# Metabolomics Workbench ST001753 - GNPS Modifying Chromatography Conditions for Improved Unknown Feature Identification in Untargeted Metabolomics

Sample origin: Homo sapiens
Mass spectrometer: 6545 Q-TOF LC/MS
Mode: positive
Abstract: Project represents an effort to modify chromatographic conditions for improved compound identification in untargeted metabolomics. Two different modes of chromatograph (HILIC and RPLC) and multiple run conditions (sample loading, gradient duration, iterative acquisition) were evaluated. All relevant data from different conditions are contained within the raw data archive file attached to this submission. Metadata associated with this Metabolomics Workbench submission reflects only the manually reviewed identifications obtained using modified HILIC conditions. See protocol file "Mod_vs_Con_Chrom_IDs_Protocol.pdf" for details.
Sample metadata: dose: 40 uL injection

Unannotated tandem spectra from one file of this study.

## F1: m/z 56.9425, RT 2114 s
{"mz_values": [41.0400, 42.0338, 56.9422],
 "intensity_values": [5, 8, 100]}

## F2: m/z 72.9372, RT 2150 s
{"mz_values": [43.0171, 44.9967, 54.0421, 55.0534, 55.9350, 56.0483, 57.0576, 72.9372],
 "intensity_values": [4, 7, 3, 3, 60, 3, 15, 100]}

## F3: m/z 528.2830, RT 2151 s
{"mz_values": [44.0503, 60.0448, 86.0971, 87.1002, 110.0713, 132.1024, 166.0612, 173.1285, 201.1236, 245.1862, 251.1506, 437.2296],
 "intensity_values": [4, 5, 100, 4, 3, 30, 2, 3, 2, 6, 8, 4]}

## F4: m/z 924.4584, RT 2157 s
{"mz_values": [166.0595, 251.1496, 324.1452, 437.2269, 566.2654, 724.3394, 725.3375, 793.3591, 811.3676, 812.3704, 870.4188, 888.4345, 896.4581, 897.4686, 906.4435, 907.4434, 924.4543],
 "intensity_values": [1, 2, 2, 1, 2, 3, 1, 4, 7, 1, 1, 3, 4, 1, 52, 13, 100]}

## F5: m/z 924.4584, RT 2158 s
{"mz_values": [234.1260, 251.1477, 437.2242, 566.2748, 724.3373, 783.3711, 793.3615, 794.3594, 811.3716, 878.4514, 888.4294, 896.4626, 906.4459, 907.4515, 924.4550],
 "intensity_values": [1, 2, 2, 2, 6, 1, 4, 1, 7, 1, 3, 4, 56, 12, 100]}

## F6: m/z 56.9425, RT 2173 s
{"mz_values": [40.0268, 43.0182, 56.9417],
 "intensity_values": [6, 7, 100]}

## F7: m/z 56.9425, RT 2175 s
{"mz_values": [41.0399, 42.0342, 56.9414],
 "intensity_values": [6, 11, 100]}

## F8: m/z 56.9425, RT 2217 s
{"mz_values": [42.0101, 42.0326, 56.9424],
 "intensity_values": [3, 3, 100]}

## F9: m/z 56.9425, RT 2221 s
{"mz_values": [41.0380, 42.0352, 54.0341, 56.9420],
 "intensity_values": [7, 17, 9, 100]}

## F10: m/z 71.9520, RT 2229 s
{"mz_values": [42.0339, 42.3151, 44.0496, 44.0566, 53.0395, 55.0544, 55.9335, 55.9570, 56.0496, 57.0583, 57.2655, 70.0639, 71.9521],
 "intensity_values": [22, 2, 11, 5, 5, 39, 2, 7, 46, 57, 3, 5, 100]}

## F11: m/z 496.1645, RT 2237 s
{"mz_values": [84.0807, 86.0964, 112.0760, 141.0184, 233.0263, 235.0417, 259.0424, 320.1312, 321.1328, 344.1302, 362.1429, 496.1632],
 "intensity_values": [3, 3, 5, 2, 8, 9, 6, 100, 8, 3, 12, 44]}

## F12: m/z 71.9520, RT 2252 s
{"mz_values": [42.0338, 43.0176, 44.0494, 55.0540, 55.9337, 55.9570, 56.0493, 57.0577, 57.0864, 71.9520],
 "intensity_values": [100, 3, 4, 45, 11, 8, 64, 91, 2, 89]}

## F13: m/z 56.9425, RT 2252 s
{"mz_values": [41.0394, 56.9423],
 "intensity_values": [15, 100]}

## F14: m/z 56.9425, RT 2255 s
{"mz_values": [41.0382, 42.0329, 56.9413],
 "intensity_values": [8, 8, 100]}

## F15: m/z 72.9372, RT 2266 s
{"mz_values": [42.0325, 43.0185, 43.0541, 44.0484, 44.9977, 55.0535, 55.9339, 56.0492, 57.0572, 72.9364],
 "intensity_values": [3, 2, 2, 5, 3, 6, 63, 5, 11, 100]}

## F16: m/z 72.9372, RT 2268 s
{"mz_values": [42.0336, 44.9970, 55.0536, 55.9336, 56.0498, 57.0571, 58.0592, 72.9363],
 "intensity_values": [9, 7, 10, 100, 3, 12, 2, 91]}

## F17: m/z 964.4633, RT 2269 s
{"mz_values": [86.0956, 102.0535, 143.1160, 171.1123, 241.0792, 242.1466, 259.0906, 276.1324, 294.1414, 372.1747, 388.1348, 407.2266, 429.1909, 524.2732, 536.2666, 540.2253, 558.2402, 643.3264, 653.3163, 671.3214, 672.3214, 688.3516, 782.3607, 799.3798, 800.3868, 946.4462, 947.4343, 964.4598],
 "intensity_values": [1, 1, 1, 1, 1, 1, 1, 1, 2, 1, 1, 2, 1, 1, 2, 2, 3, 1, 2, 15, 1, 1, 1, 16, 2, 1, 2, 100]}

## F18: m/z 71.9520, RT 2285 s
{"mz_values": [42.0340, 44.0493, 55.0546, 55.9345, 55.9570, 56.0496, 57.0577, 57.1968, 71.9519],
 "intensity_values": [32, 2, 13, 16, 16, 7, 100, 2, 82]}

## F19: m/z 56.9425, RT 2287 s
{"mz_values": [41.0266, 56.9422],
 "intensity_values": [4, 100]}

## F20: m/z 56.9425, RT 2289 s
{"mz_values": [42.0327, 56.9421],
 "intensity_values": [3, 100]}

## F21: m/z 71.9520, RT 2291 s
{"mz_values": [40.0261, 40.0587, 41.0263, 42.0342, 42.1770, 44.0183, 44.0495, 55.0545, 55.9343, 55.9571, 56.0492, 56.5673, 57.0574, 70.0628, 71.9519],
 "intensity_values": [9, 4, 2, 35, 2, 11, 50, 55, 32, 9, 47, 3, 86, 10, 100]}

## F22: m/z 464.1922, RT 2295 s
{"mz_values": [113.0215, 137.0598, 203.0689, 288.1589, 289.1626, 464.1889],
 "intensity_values": [2, 2, 25, 100, 9, 15]}

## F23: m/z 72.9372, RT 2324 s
{"mz_values": [41.0392, 43.0168, 44.0494, 44.0565, 44.9969, 45.1357, 55.9343, 57.0574, 72.9365],
 "intensity_values": [3, 3, 5, 5, 3, 2, 80, 12, 100]}

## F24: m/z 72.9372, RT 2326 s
{"mz_values": [41.0381, 42.0333, 43.0171, 43.0355, 44.9915, 55.0535, 55.9341, 56.0483, 57.0574, 72.9367],
 "intensity_values": [4, 6, 2, 3, 3, 5, 80, 6, 12, 100]}

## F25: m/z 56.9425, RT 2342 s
{"mz_values": [42.0340, 56.9422],
 "intensity_values": [8, 100]}

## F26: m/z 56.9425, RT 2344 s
{"mz_values": [40.0267, 56.9422],
 "intensity_values": [9, 100]}

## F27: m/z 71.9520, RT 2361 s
{"mz_values": [41.0386, 42.0342, 43.0537, 44.0495, 55.0542, 55.9336, 55.9555, 56.0497, 57.0575, 60.0589, 70.0655, 71.9526],
 "intensity_values": [7, 97, 12, 36, 85, 8, 17, 44, 100, 2, 6, 83]}

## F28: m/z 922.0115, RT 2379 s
{"mz_values": [110.0717, 129.1008, 334.1501, 789.9915, 823.2178, 827.2086, 827.3975, 868.1851, 917.4611, 922.0083],
 "intensity_values": [1, 1, 1, 1, 1, 1, 1, 1, 1, 100]}

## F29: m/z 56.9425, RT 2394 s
{"mz_values": [55.0370, 56.9420],
 "intensity_values": [9, 100]}

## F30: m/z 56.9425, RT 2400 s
{"mz_values": [55.9346, 56.0495, 56.0774, 56.9420, 56.9643],
 "intensity_values": [100, 35, 1, 23, 12]}

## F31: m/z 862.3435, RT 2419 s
{"mz_values": [60.0436, 150.1336, 569.2341, 686.3460, 695.6836, 709.3034, 731.7809, 772.7601, 774.5860, 780.7894, 781.5692, 782.3264, 784.5461, 784.9717, 785.1805, 785.3834, 800.3393, 801.3430, 818.3563, 819.3558, 829.2079, 844.3310, 845.3348, 849.3334, 849.9063, 850.8833, 852.6250, 862.3407],
 "intensity_values": [2, 3, 3, 3, 2, 2, 3, 2, 3, 3, 3, 4, 3, 3, 6, 4, 46, 6, 15, 6, 3, 100, 24, 3, 2, 2, 3, 32]}

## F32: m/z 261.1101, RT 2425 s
{"mz_values": [57.0682, 69.0680, 97.9331, 105.0699, 117.0025, 117.9601, 121.0626, 133.0635, 134.9863, 136.0857, 139.0665, 143.0143, 149.0926, 151.1424, 166.8683, 171.1183, 171.8782, 183.0748, 184.0036, 186.8763, 187.1059, 188.0867, 205.1207, 215.1095, 217.0837, 217.1548, 239.0352, 261.1114],
 "intensity_values": [16, 26, 16, 37, 22, 7, 7, 39, 8, 8, 26, 17, 24, 20, 7, 12, 16, 18, 22, 12, 7, 19, 18, 7, 16, 22, 19, 100]}

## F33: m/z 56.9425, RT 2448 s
{"mz_values": [41.0397, 45.0431, 56.9425],
 "intensity_values": [3, 3, 100]}

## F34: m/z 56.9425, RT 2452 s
{"mz_values": [41.0397, 42.0112, 42.0349, 56.9424],
 "intensity_values": [2, 7, 19, 100]}

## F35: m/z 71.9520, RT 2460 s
{"mz_values": [40.3494, 41.0394, 42.0332, 43.0418, 44.0122, 44.0494, 44.6450, 55.0544, 55.9336, 55.9556, 56.0487, 57.0568, 57.2412, 58.0647, 71.9510],
 "intensity_values": [1, 3, 29, 5, 4, 16, 3, 10, 19, 7, 15, 41, 2, 3, 100]}

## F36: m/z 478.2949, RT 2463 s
{"mz_values": [70.0660, 86.0974, 119.0085, 141.0168, 144.0761, 159.1146, 166.0877, 173.1279, 180.1386, 199.0186, 219.9870, 284.2003, 285.1221, 302.1741, 303.1199, 303.1774, 312.0758, 322.9569, 332.0546, 345.1145, 349.7684, 380.3295, 381.3335, 398.3373, 432.1332, 437.7238, 461.1400, 478.2974],
 "intensity_values": [4, 6, 5, 3, 3, 2, 3, 3, 5, 3, 3, 2, 5, 87, 10, 7, 2, 2, 3, 2, 3, 50, 7, 18, 3, 2, 12, 100]}

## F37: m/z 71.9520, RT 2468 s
{"mz_values": [42.0343, 44.0496, 55.0527, 55.9336, 55.9566, 56.0502, 57.0574, 71.9515],
 "intensity_values": [27, 18, 6, 15, 11, 9, 71, 100]}

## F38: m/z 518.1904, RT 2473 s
{"mz_values": [323.1000, 324.1073, 325.1116, 518.1888],
 "intensity_values": [4, 100, 11, 11]}

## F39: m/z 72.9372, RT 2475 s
{"mz_values": [42.0342, 44.0494, 44.9962, 55.0537, 55.9341, 56.0485, 56.9629, 57.0569, 70.0638, 72.9364],
 "intensity_values": [8, 2, 3, 10, 89, 3, 4, 12, 3, 100]}

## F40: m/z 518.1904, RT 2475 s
{"mz_values": [116.0690, 323.0970, 324.1070, 325.1119, 518.1898],
 "intensity_values": [5, 5, 100, 12, 12]}

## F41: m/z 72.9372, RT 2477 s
{"mz_values": [42.0338, 43.0187, 44.9968, 55.0530, 55.9343, 57.0575, 72.9369],
 "intensity_values": [10, 3, 3, 3, 90, 8, 100]}

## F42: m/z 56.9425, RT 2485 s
{"mz_values": [42.0322, 56.9416],
 "intensity_values": [6, 100]}

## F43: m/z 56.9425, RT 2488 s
{"mz_values": [42.0339, 56.9417],
 "intensity_values": [3, 100]}

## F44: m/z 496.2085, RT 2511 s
{"mz_values": [166.0864, 194.0801, 195.0869, 243.1126, 255.1117, 283.1074, 284.1154, 285.1227, 286.1259, 301.1187, 302.1275, 303.1336, 304.1360],
 "intensity_values": [10, 6, 2, 7, 9, 4, 5, 73, 7, 33, 7, 100, 9]}

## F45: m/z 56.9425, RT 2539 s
{"mz_values": [41.0267, 41.0384, 42.0348, 56.9413],
 "intensity_values": [7, 3, 8, 100]}

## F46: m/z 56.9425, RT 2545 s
{"mz_values": [41.0262, 56.9423],
 "intensity_values": [6, 100]}

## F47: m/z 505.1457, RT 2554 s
{"mz_values": [72.9369, 113.9633, 154.9898, 193.9200, 202.9971, 234.9468, 253.1949, 323.1096, 325.1231, 343.1350, 344.1379, 384.1634, 423.0913, 424.0930, 464.1163],
 "intensity_values": [4, 46, 22, 83, 3, 14, 5, 2, 6, 100, 6, 4, 92, 9, 3]}

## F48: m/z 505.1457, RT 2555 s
{"mz_values": [113.9633, 154.9898, 193.9202, 202.9951, 234.9465, 253.1959, 270.1967, 271.2051, 325.1246, 343.1350, 344.1369, 384.1594, 391.1385, 423.0919, 424.0937, 464.1171],
 "intensity_values": [48, 17, 83, 3, 13, 5, 2, 2, 4, 100, 8, 7, 2, 79, 9, 6]}

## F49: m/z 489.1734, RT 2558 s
{"mz_values": [112.0756, 136.9209, 177.9474, 229.0858, 314.1738, 327.1608, 407.1190, 408.1237],
 "intensity_values": [5, 18, 27, 12, 8, 3, 100, 9]}

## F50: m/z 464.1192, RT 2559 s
{"mz_values": [74.0959, 82.0144, 95.0856, 113.9623, 161.9693, 193.9191, 253.1923, 270.1942, 323.1089, 325.1271, 343.1350, 344.1342, 384.1646, 391.1418, 410.2695, 423.0919, 424.0942],
 "intensity_values": [2, 2, 2, 3, 9, 4, 7, 6, 4, 11, 100, 9, 3, 9, 2, 32, 3]}

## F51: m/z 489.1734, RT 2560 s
{"mz_values": [136.9218, 177.9471, 197.0589, 229.0847, 314.1732, 327.1625, 407.1198, 408.1219],
 "intensity_values": [17, 26, 3, 7, 6, 3, 100, 8]}
